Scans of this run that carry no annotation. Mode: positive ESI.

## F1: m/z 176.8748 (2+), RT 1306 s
176.8751 100
78.3563 17
60.4479 16
84.7965 16
88.4590 15
69.8941 14
61.4945 14
133.9954 13
100.6020 12
90.4924 12
157.2635 12
83.1632 12
89.7885 11
62.5682 11
90.0201 11
62.3670 11
81.8663 11
60.2536 11
62.2980 10
60.5775 10
82.4007 10
61.2298 10
59.9354 10
153.1644 9
50.6877 9
56.1698 9
100.6488 9
58.6796 9
61.0992 9
71.2995 9
69.8896 8
54.0336 8
59.3651 8

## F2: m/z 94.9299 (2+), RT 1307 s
94.9301 100
88.4558 35
60.7067 33
84.6890 31
69.8931 27
78.3589 27
62.2199 25
62.2970 25
100.6452 25
58.9262 24
109.6407 24
85.7177 23
62.7290 23
78.3546 22
79.9253 22
64.2355 21
61.6599 20
99.5969 19

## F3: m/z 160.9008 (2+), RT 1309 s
160.9011 100
62.2176 38
84.6877 37
69.8973 29
78.3627 29
63.6697 29
61.8928 28
62.0962 28
94.9901 25
62.1630 25
101.6360 24
55.7503 24
61.4943 24
94.8652 24
57.1054 24
134.0045 24
179.9671 23
61.7588 23
109.5686 23
59.1769 23
79.3370 23
60.7073 22
62.4338 22
62.7335 21
63.7442 21

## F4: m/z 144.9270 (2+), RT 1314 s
62.9297 100
121.9661 80
61.6264 31
60.8365 28
144.9269 28
84.6840 19
61.2296 18
69.8954 16
88.4611 16
78.3282 15
115.5399 15
157.2616 14
58.3094 14
75.3229 13
83.7910 12
53.7076 12
62.9778 12
67.7330 12
58.5545 12
62.2157 12
62.7095 11

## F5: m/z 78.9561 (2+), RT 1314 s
78.9564 100
61.2302 98
69.8938 71
88.4574 60
63.2538 56
62.2179 51
62.4320 49
58.5557 48
53.6465 47
62.7297 47
61.6265 46
68.3887 43
81.1754 42
56.6536 42
69.8671 41
87.0388 41

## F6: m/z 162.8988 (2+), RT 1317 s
162.8990 100
78.3572 45
84.6864 44
88.4603 30
115.5387 30
62.2199 26
134.0004 26
61.6253 26
56.7336 25
69.8913 25
62.1615 25
64.8033 24
100.6442 24
60.4480 24
88.2848 23
62.2292 22
62.9788 22
182.8486 22
63.1163 22
62.4320 22
61.2310 22
58.5620 22
86.9527 21
64.3728 20
78.3249 19
75.8987 19
115.8618 19

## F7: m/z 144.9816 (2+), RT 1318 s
62.9297 100
121.9666 87
78.3579 33
62.1618 33
61.6254 30
63.2531 28
100.6484 28
115.5407 27
78.3280 26
84.6890 25
69.8926 24
66.8581 24
62.0977 24
63.3922 23
88.4593 22
91.6862 22
60.4479 22
58.3095 21
62.5681 20
127.1547 20
65.1638 20
60.7054 19
67.3102 19
79.4390 19
134.0016 19
92.6573 18
60.9048 17
59.1778 17
54.7990 16

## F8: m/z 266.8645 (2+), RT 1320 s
160.9014 100
212.6144 24
144.9275 18
61.2304 8
88.4594 7
62.7043 6
69.8939 5
84.6894 5
62.2204 5
100.6493 5
115.5446 5
78.3608 5
59.9339 4
78.3306 4
60.0617 4
226.4631 4
58.3094 4
65.5250 4
64.9466 4
83.6857 3
252.5700 3
182.1656 3
89.3197 3
213.6342 3
51.9341 3
103.7630 3

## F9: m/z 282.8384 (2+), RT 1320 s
176.8748 100
160.9008 84
214.7343 42
60.4471 23
88.4609 23
115.5390 20
62.2199 20
84.6893 19
100.6479 18
61.6284 17
78.3596 17
62.1629 15
133.9971 15
157.2605 15
58.3115 15
63.1153 14
67.7670 13
279.5724 13
215.7818 13
78.3770 13
61.2310 13
100.5991 13
235.1433 12
116.2278 12
59.6814 12
186.3619 12
295.0357 11
75.1490 11
107.6175 11

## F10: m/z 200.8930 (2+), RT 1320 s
160.9008 100
213.2853 94
213.2603 60
84.7957 57
63.5308 49
144.9272 46
69.8951 44
61.8936 40
78.3571 39
133.9970 38
88.4597 38
62.7038 37
61.7600 36
157.2656 35
78.3615 31
62.0968 30
58.3092 29
60.8362 29
193.6601 29
62.2972 27
69.8683 27
115.5438 27
62.8416 27
117.7698 27
67.7685 26
60.4467 25
56.2774 25
216.4583 24
107.0886 24
54.1254 23

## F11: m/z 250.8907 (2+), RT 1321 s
144.9273 100
214.4728 12
214.4981 10
62.2183 7
62.1622 7
100.6496 7
82.1307 6
61.4943 6
78.3917 6
61.2312 5
191.1335 5
56.4015 5
88.8583 5
84.6857 5
62.2214 5
59.8081 5
78.3305 5
157.2682 5
78.3843 4
75.6738 4
86.1575 4
63.8092 4
78.3576 4
62.4316 4
227.0578 4
84.5942 4
85.1254 4
226.4525 4

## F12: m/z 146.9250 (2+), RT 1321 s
64.9278 100
123.9642 100
69.8939 86
78.3581 82
63.6709 77
62.2194 75
84.6893 69
100.6459 63
64.5167 60
88.4587 54
64.2323 51
63.3921 48
60.4457 43
78.3251 43
133.9924 43
82.7481 42
59.9343 40

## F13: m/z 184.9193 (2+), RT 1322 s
144.9276 100
78.3568 30
133.9980 29
84.6855 29
62.2165 26
69.8928 23
67.9218 21
157.2610 21
61.4949 20
63.8112 19
59.6795 19
88.4567 18
51.8127 18
60.9666 18
62.0967 18
64.0921 18
154.7514 17
136.3969 17
63.2591 16
198.3827 16
60.5759 16
115.5402 16
141.2935 15
62.7299 15
73.1314 15
90.0198 14
85.7218 14
60.3203 13

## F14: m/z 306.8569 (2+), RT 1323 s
160.9012 100
212.1872 38
144.9271 30
306.8572 12
78.3566 9
157.2601 8
84.6850 8
88.4586 8
60.8375 7
62.2181 7
100.6480 7
78.3266 7
62.0953 7
133.9936 6
87.2672 6
130.4150 6
60.9678 6
187.1583 6
64.5160 6
174.7520 6
235.0930 5
74.8742 5
80.1205 5

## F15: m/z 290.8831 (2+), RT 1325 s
144.9274 100
213.6743 19
128.9534 9
290.8854 9
78.3596 8
60.7064 7
62.2187 7
63.3929 6
115.5418 6
133.9986 5
84.6877 5
88.4597 5
64.5178 4
69.8957 4
114.1370 4
69.8677 4
62.7093 4
100.6452 4
137.3236 4
56.7517 4
109.2010 4
148.2128 4
301.1238 3
227.5834 3
61.6261 3
58.3104 3
63.5310 3

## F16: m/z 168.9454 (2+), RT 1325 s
128.9537 100
88.4615 27
78.3579 26
69.8952 22
62.2170 22
62.5693 22
62.7303 21
84.6862 20
64.0914 19
63.8122 19
59.9340 18
122.7342 16
66.5582 16
94.1774 15
65.2338 15
78.3279 15
77.9197 14
66.1071 14
134.0026 14
132.0056 14
117.1674 14
72.0223 14
83.3712 13
100.6454 12

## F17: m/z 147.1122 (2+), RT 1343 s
84.0814 100
78.3566 43
62.5679 42
60.7064 35
84.6876 30
57.2248 27
157.2605 27
60.0614 26
61.2955 25
75.6157 24
159.8649 24
59.9335 23
63.0902 23
58.1275 23
62.7321 23
59.1755 22
84.1040 21

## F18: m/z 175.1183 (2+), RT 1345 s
70.0658 100
60.0562 40
175.1188 36
116.0707 19
72.0815 8
130.0977 7
158.0921 6
115.5394 6
133.9972 5
84.6851 5
62.2194 5
60.8361 5
78.3565 5
63.5310 5
58.0659 4
157.2593 4
78.3612 4
78.3290 4
92.5101 4
62.8423 4
52.6492 4
60.3822 4
71.7689 3
71.0501 3
67.6032 3
50.6069 3

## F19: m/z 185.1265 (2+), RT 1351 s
75.0762 100
64.0508 46
185.1275 36
122.0845 25
78.3580 9
88.4606 9
60.9673 8
62.2203 8
167.1033 8
133.9957 8
100.6497 7
157.2628 7
60.3193 7
63.2524 7
200.0429 6
141.6317 6
52.4324 6
82.9528 6
62.2172 6
138.1062 6
59.6802 6
60.2552 6
61.0982 6
58.2473 6
98.8719 6

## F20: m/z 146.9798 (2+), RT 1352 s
64.9281 100
123.9644 72
84.0814 70
78.3570 67
64.0907 54
88.4591 52
69.0341 48
62.2178 47
100.6481 44
82.3349 44
84.6845 44
61.8927 42
61.0994 41
84.0005 39
157.2576 38
69.8918 37
66.1114 36
59.3005 35
60.4462 34
63.3936 33
92.6594 32
79.9957 31
80.5152 31
134.8306 30
72.5117 30
64.0941 29

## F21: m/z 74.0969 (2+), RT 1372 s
74.0970 100
88.4601 7
78.3608 6
78.3273 4
62.2201 4
64.2340 3
63.3919 3
56.7512 3
84.6887 3
84.2143 3
59.1770 3
85.7192 3
78.3560 3
79.7721 3

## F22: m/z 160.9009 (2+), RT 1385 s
160.9008 100
62.2176 53
69.8944 53
61.8929 52
78.3577 51
62.0969 49
157.2626 45
60.7056 43
84.6834 42
69.8691 40
66.1124 38
100.6490 38
63.2534 37
134.0024 35
88.4000 34
99.4988 34
63.3232 34
62.1611 33
60.4485 33
125.9851 33
90.7264 32
58.3103 31
146.2750 30

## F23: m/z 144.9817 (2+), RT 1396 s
62.9298 100
121.9661 78
88.4599 26
60.4464 24
78.3575 20
100.6491 19
59.0519 19
87.2681 18
68.6981 18
84.6883 17
63.1157 17
64.8030 16
133.9958 16
151.0273 16
78.3622 15
62.2194 15
62.9768 14
61.6287 14
83.1607 14
121.9574 13
66.4756 13
80.7165 12

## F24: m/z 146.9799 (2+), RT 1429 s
64.9277 100
123.9643 76
84.6841 71
69.0340 67
78.3582 66
69.8941 63
134.0005 59
59.4277 58
157.2626 56
60.4467 52
88.4583 51
61.6263 49
63.1163 46
64.8013 44
51.3345 40
74.3435 39
125.4284 38
55.5949 37
60.8365 37
115.4868 36
62.0989 35
117.9430 35
78.3257 34
78.3309 34
79.5331 34
62.7090 34
52.6764 32

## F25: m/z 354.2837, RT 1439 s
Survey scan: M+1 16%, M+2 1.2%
69.8935 100
192.8035 81
256.8375 72
114.0922 67

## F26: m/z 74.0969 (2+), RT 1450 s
74.0970 100
78.3575 4
88.4597 4
59.4281 3
62.2171 3
63.5307 3
62.4333 2
84.6868 2
59.9338 2
69.8960 2
80.4074 2
50.0518 2
63.8707 2
88.6278 2
60.8386 2

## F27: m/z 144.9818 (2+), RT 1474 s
62.9297 100
121.9661 77
78.3587 32
88.4594 24
134.0033 24
62.2975 24
62.2176 23
59.6806 21
60.8384 21
87.4937 20
69.8943 18
68.0755 18
78.3290 18
62.7311 17
85.1738 17
57.1071 16
60.1271 16
111.4201 16
92.5779 16
60.8350 16
60.8044 16
60.9682 16
97.7638 15
82.7695 15
61.2292 14
62.7058 14
60.3182 14

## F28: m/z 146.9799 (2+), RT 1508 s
64.9279 100
123.9642 70
69.0342 59
84.6874 58
62.2184 51
78.3584 45
133.9980 41
69.8944 39
115.5400 38
62.4324 37
82.7470 32
109.4876 32
131.8833 31
82.5399 29
88.4579 29
59.0529 29
60.4482 27

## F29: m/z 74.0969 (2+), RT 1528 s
74.0970 100
78.3597 4
62.7045 4
84.6877 4
61.2288 4
69.8937 3
62.2182 3
61.4941 3
57.5825 3
62.7088 3
78.3267 3
61.2318 3
88.4585 3
91.6138 2
59.0531 2
51.0010 2
64.3760 2
76.8958 2

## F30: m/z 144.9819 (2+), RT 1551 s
62.9298 100
121.9660 74
78.3609 27
88.4611 27
61.4929 26
62.9783 24
60.1895 23
62.2199 22
69.8971 22
79.1428 22
83.1619 21
58.4331 21
62.7027 20
133.9992 18
58.9271 18
131.4922 18
100.6468 17
79.9268 17
84.0016 17
59.5522 17
76.5024 17
80.9609 16
122.3839 16
68.6959 16
116.5410 16
84.6858 15
142.6426 15
119.0009 15

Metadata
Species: Mus musculus
Instrument: Thermo Q Exactive Orbitrap
Preparation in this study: Retinas extracted in 80% methanol with isotope-labelled amino acid standards, bead homogenized, dried, reconstituted in water. Z-HILIC/pHILIC column, pH 9 gradient, Q Exactive Orbitrap with polarity switching.
Sample: material: retina; treatment: L-serine; time: postnatal day 17; health: oxygen-induced retinopathy; strain: C57BL/6J; dose: 0.6 ug/g body weight
Study: Exogenous L-serine supply protects against retinopathy of prematurity in a murine model
Repository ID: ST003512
